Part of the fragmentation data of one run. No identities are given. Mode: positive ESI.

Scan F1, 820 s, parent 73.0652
mz:51.2847 ab:0.495; mz:57.7460 ab:0.426; mz:58.2448 ab:0.389; mz:61.2057 ab:0.480; mz:64.0142 ab:0.523; mz:73.0653 ab:1.000

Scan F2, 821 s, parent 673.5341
mz:75.0266 ab:1.000; mz:93.0368 ab:0.167; mz:101.0316 ab:0.033; mz:117.0728 ab:0.415; mz:126.9626 ab:0.035; mz:148.8169 ab:0.043; mz:243.1727 ab:0.037; mz:278.0207 ab:0.037; mz:286.2189 ab:0.072; mz:304.2310 ab:0.200; mz:308.0244 ab:0.042; mz:328.2653 ab:0.079; mz:382.8575 ab:0.035; mz:636.4504 ab:0.041

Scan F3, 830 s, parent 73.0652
mz:50.6375 ab:0.198; mz:59.9095 ab:0.169; mz:73.0653 ab:1.000

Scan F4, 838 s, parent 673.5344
mz:51.0203 ab:0.035; mz:75.0266 ab:1.000; mz:90.0251 ab:0.049; mz:93.0369 ab:0.283; mz:117.0728 ab:0.403; mz:148.8151 ab:0.052; mz:207.0891 ab:0.052; mz:230.1207 ab:0.050; mz:257.9983 ab:0.051; mz:268.7599 ab:0.059; mz:286.2201 ab:0.084; mz:304.2297 ab:0.261; mz:469.6824 ab:0.057; mz:624.3409 ab:0.074

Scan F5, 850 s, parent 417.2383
mz:89.0601 ab:0.031; mz:103.9163 ab:0.027; mz:113.9359 ab:0.029; mz:115.9641 ab:1.000; mz:128.0006 ab:0.209; mz:133.9744 ab:0.049; mz:140.0006 ab:0.061; mz:143.0001 ab:0.044; mz:145.0155 ab:0.054; mz:155.0099 ab:0.035; mz:155.0362 ab:0.047; mz:155.9950 ab:0.246; mz:169.0169 ab:0.030; mz:183.0672 ab:0.308; mz:195.9204 ab:0.223; mz:213.0783 ab:0.173; mz:213.9308 ab:0.771; mz:222.9145 ab:0.027; mz:231.9422 ab:0.146; mz:247.9854 ab:0.028; mz:332.7108 ab:0.026

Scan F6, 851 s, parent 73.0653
mz:51.2039 ab:0.134; mz:52.3181 ab:0.142; mz:56.0500 ab:0.166; mz:64.8920 ab:0.169; mz:73.0653 ab:1.000

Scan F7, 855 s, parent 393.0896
mz:57.0707 ab:0.043; mz:72.9174 ab:0.033; mz:90.0228 ab:0.040; mz:91.9645 ab:0.070; mz:114.0915 ab:0.038; mz:126.9718 ab:0.075; mz:130.9663 ab:0.438; mz:148.9772 ab:0.186; mz:149.0229 ab:0.476; mz:150.0274 ab:0.060; mz:154.9664 ab:1.000; mz:155.9680 ab:0.045; mz:162.1135 ab:0.037; mz:172.9771 ab:0.776; mz:173.9775 ab:0.037; mz:189.9309 ab:0.075; mz:234.9238 ab:0.071; mz:252.9334 ab:0.424; mz:256.2371 ab:0.041; mz:337.0003 ab:0.042; mz:368.7161 ab:0.041

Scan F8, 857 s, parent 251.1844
mz:57.0343 ab:0.028; mz:59.0498 ab:0.435; mz:62.9797 ab:0.025; mz:64.9577 ab:0.027; mz:72.9198 ab:0.026; mz:98.9846 ab:0.069; mz:101.0599 ab:0.056; mz:113.9371 ab:0.031; mz:130.9664 ab:0.149; mz:137.0959 ab:0.044; mz:148.9759 ab:0.038; mz:149.0229 ab:1.000; mz:150.0264 ab:0.033; mz:155.9747 ab:0.036; mz:177.0538 ab:0.040; mz:194.9407 ab:0.071; mz:228.9238 ab:0.056; mz:238.2115 ab:0.045

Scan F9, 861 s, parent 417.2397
mz:72.9377 ab:0.050; mz:113.9636 ab:1.000; mz:114.9661 ab:0.034; mz:115.9640 ab:0.300; mz:128.0004 ab:0.062; mz:131.9740 ab:0.109; mz:133.9743 ab:0.022; mz:140.0003 ab:0.032; mz:145.0157 ab:0.029; mz:155.9949 ab:0.072; mz:183.0673 ab:0.085; mz:193.9200 ab:0.268; mz:194.9214 ab:0.030; mz:195.9197 ab:0.061; mz:211.9304 ab:0.548; mz:212.9320 ab:0.049; mz:213.0766 ab:0.056; mz:213.0946 ab:0.024; mz:213.9306 ab:0.277; mz:229.9412 ab:0.034; mz:231.1035 ab:0.199; mz:231.9416 ab:0.050; mz:232.1069 ab:0.038; mz:249.1136 ab:0.093; mz:254.1201 ab:0.034; mz:272.1300 ab:0.104; mz:273.1337 ab:0.028

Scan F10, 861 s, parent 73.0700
mz:57.9937 ab:1.000; mz:60.2639 ab:0.916; mz:66.6536 ab:0.979; mz:67.4321 ab:0.833

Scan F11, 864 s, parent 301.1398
mz:90.0239 ab:0.035; mz:96.9863 ab:0.025; mz:105.0331 ab:0.025; mz:112.0873 ab:0.026; mz:113.9636 ab:0.064; mz:179.0010 ab:0.036; mz:188.8769 ab:0.049; mz:190.8729 ab:0.049; mz:203.7747 ab:0.032; mz:206.8871 ab:0.389; mz:208.8820 ab:0.304; mz:218.8664 ab:0.266; mz:219.8980 ab:0.067; mz:220.8148 ab:0.030; mz:224.8981 ab:0.148; mz:226.8930 ab:0.202; mz:236.0016 ab:0.033; mz:236.8771 ab:1.000; mz:237.8704 ab:0.041; mz:237.9073 ab:0.213; mz:254.8882 ab:0.428; mz:255.8806 ab:0.118; mz:274.9773 ab:0.034; mz:301.1402 ab:0.065

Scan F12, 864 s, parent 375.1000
mz:72.9378 ab:0.049; mz:113.9637 ab:1.000; mz:131.9739 ab:0.112; mz:193.9202 ab:0.153; mz:211.9303 ab:0.273; mz:231.1031 ab:0.198; mz:249.1145 ab:0.097; mz:272.1309 ab:0.021; mz:288.8384 ab:0.066; mz:306.9566 ab:0.042

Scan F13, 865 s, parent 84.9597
mz:66.0425 ab:0.421; mz:67.0171 ab:0.949; mz:67.0547 ab:1.000

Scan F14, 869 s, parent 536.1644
mz:56.9983 ab:0.047; mz:62.9039 ab:0.042; mz:73.0473 ab:0.141; mz:149.0449 ab:0.459; mz:167.0560 ab:0.102; mz:200.1656 ab:0.067; mz:261.7555 ab:0.067; mz:281.0504 ab:0.594; mz:285.0086 ab:0.064; mz:298.9425 ab:0.055; mz:299.0604 ab:1.000; mz:300.0626 ab:0.080; mz:318.7911 ab:0.074; mz:344.9731 ab:0.103; mz:428.1546 ab:0.080; mz:455.7523 ab:0.084; mz:465.7534 ab:0.083

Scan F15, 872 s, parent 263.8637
mz:57.0706 ab:0.050; mz:69.0714 ab:0.049; mz:105.0337 ab:0.092; mz:105.9332 ab:0.053; mz:113.9641 ab:0.214; mz:116.9639 ab:0.111; mz:137.9644 ab:0.087; mz:147.0105 ab:0.077; mz:148.8064 ab:0.066; mz:161.0829 ab:0.054; mz:162.9901 ab:0.065; mz:177.0218 ab:0.076; mz:177.0911 ab:0.070; mz:189.0209 ab:0.101; mz:191.0357 ab:0.955; mz:208.8811 ab:0.073; mz:217.0520 ab:0.767; mz:222.9067 ab:0.075; mz:235.0620 ab:1.000; mz:236.0654 ab:0.072; mz:238.8318 ab:0.061; mz:246.8633 ab:0.065

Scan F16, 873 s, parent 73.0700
mz:72.9202 ab:0.263; mz:73.0653 ab:1.000

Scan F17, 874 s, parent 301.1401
mz:54.0470 ab:0.021; mz:67.9369 ab:0.035; mz:113.9408 ab:0.034; mz:113.9637 ab:0.124; mz:148.8148 ab:0.033; mz:190.8715 ab:0.051; mz:192.9079 ab:0.035; mz:206.8876 ab:0.302; mz:208.8827 ab:0.391; mz:218.8671 ab:0.402; mz:219.8977 ab:0.136; mz:224.8985 ab:0.150; mz:226.8938 ab:0.203; mz:236.8776 ab:1.000; mz:237.8775 ab:0.040; mz:237.9080 ab:0.210; mz:254.8876 ab:0.459; mz:255.8839 ab:0.065; mz:301.1409 ab:0.149

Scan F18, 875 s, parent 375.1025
mz:72.9377 ab:0.061; mz:113.9637 ab:1.000; mz:131.9740 ab:0.100; mz:193.9205 ab:0.132; mz:211.9306 ab:0.280; mz:229.0892 ab:0.021; mz:231.1039 ab:0.176; mz:236.8780 ab:0.045; mz:249.1142 ab:0.097; mz:272.1304 ab:0.047; mz:288.8386 ab:0.084

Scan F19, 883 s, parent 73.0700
mz:51.4953 ab:0.743; mz:55.3850 ab:0.768; mz:56.0502 ab:1.000; mz:60.3473 ab:0.834

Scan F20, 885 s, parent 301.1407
mz:55.0345 ab:0.033; mz:70.9313 ab:0.043; mz:113.9637 ab:0.049; mz:206.8871 ab:0.247; mz:208.8835 ab:0.280; mz:218.8670 ab:0.218; mz:219.8986 ab:0.076; mz:224.8972 ab:0.087; mz:226.8940 ab:0.111; mz:236.8771 ab:1.000; mz:237.9074 ab:0.058; mz:250.8945 ab:0.059; mz:254.8878 ab:0.367; mz:290.3005 ab:0.055; mz:301.1393 ab:0.190

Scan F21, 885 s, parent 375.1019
mz:72.9377 ab:0.032; mz:113.9638 ab:1.000; mz:127.9633 ab:0.022; mz:131.9746 ab:0.101; mz:189.8008 ab:0.025; mz:193.9197 ab:0.179; mz:208.8841 ab:0.038; mz:211.9310 ab:0.213; mz:231.1035 ab:0.214; mz:249.1154 ab:0.059; mz:253.8804 ab:0.051; mz:264.9105 ab:0.027; mz:288.8387 ab:0.130; mz:306.8508 ab:0.033; mz:311.8545 ab:0.030; mz:323.9570 ab:0.042

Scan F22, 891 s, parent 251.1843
mz:59.0498 ab:0.459; mz:81.0700 ab:0.028; mz:88.0761 ab:0.029; mz:90.0237 ab:0.021; mz:95.0854 ab:0.028; mz:98.9844 ab:0.114; mz:101.0598 ab:0.098; mz:109.1012 ab:0.025; mz:113.9643 ab:0.035; mz:120.0572 ab:0.084; mz:130.9664 ab:0.099; mz:137.0962 ab:0.036; mz:137.9625 ab:0.022; mz:148.9767 ab:0.029; mz:149.0229 ab:1.000; mz:150.0265 ab:0.033; mz:161.0967 ab:0.032; mz:162.0993 ab:0.024; mz:177.0543 ab:0.041; mz:194.9400 ab:0.245; mz:205.0152 ab:0.028; mz:212.9512 ab:0.029; mz:224.0896 ab:0.025; mz:228.9242 ab:0.030; mz:233.1891 ab:0.030

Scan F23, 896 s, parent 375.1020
mz:69.9625 ab:0.029; mz:89.0599 ab:0.039; mz:104.9780 ab:0.033; mz:113.9331 ab:0.042; mz:113.9636 ab:1.000; mz:131.9747 ab:0.066; mz:147.9342 ab:0.037; mz:193.9205 ab:0.085; mz:211.9302 ab:0.304; mz:219.8755 ab:0.045; mz:231.1040 ab:0.161; mz:236.8765 ab:0.070; mz:249.1144 ab:0.085; mz:253.8801 ab:0.076; mz:254.8867 ab:0.045; mz:288.8401 ab:0.202; mz:305.1308 ab:0.042; mz:323.9600 ab:0.049

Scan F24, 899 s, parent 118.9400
mz:56.9429 ab:0.025; mz:72.9377 ab:0.109; mz:78.9974 ab:0.021; mz:90.9481 ab:0.074; mz:91.0545 ab:1.000; mz:97.0080 ab:0.023; mz:100.1124 ab:0.046; mz:102.0133 ab:0.022; mz:118.9434 ab:0.022

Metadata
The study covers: Bacteria, Fungi
Acquired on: Q Exactive Plus
Study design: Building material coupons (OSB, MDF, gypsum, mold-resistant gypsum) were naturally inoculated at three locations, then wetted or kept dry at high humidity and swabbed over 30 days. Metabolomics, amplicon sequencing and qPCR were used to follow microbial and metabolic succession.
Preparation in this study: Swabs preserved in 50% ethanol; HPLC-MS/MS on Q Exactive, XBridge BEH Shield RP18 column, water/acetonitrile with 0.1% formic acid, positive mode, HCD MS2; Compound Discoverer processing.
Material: building material coupon swab
Setting: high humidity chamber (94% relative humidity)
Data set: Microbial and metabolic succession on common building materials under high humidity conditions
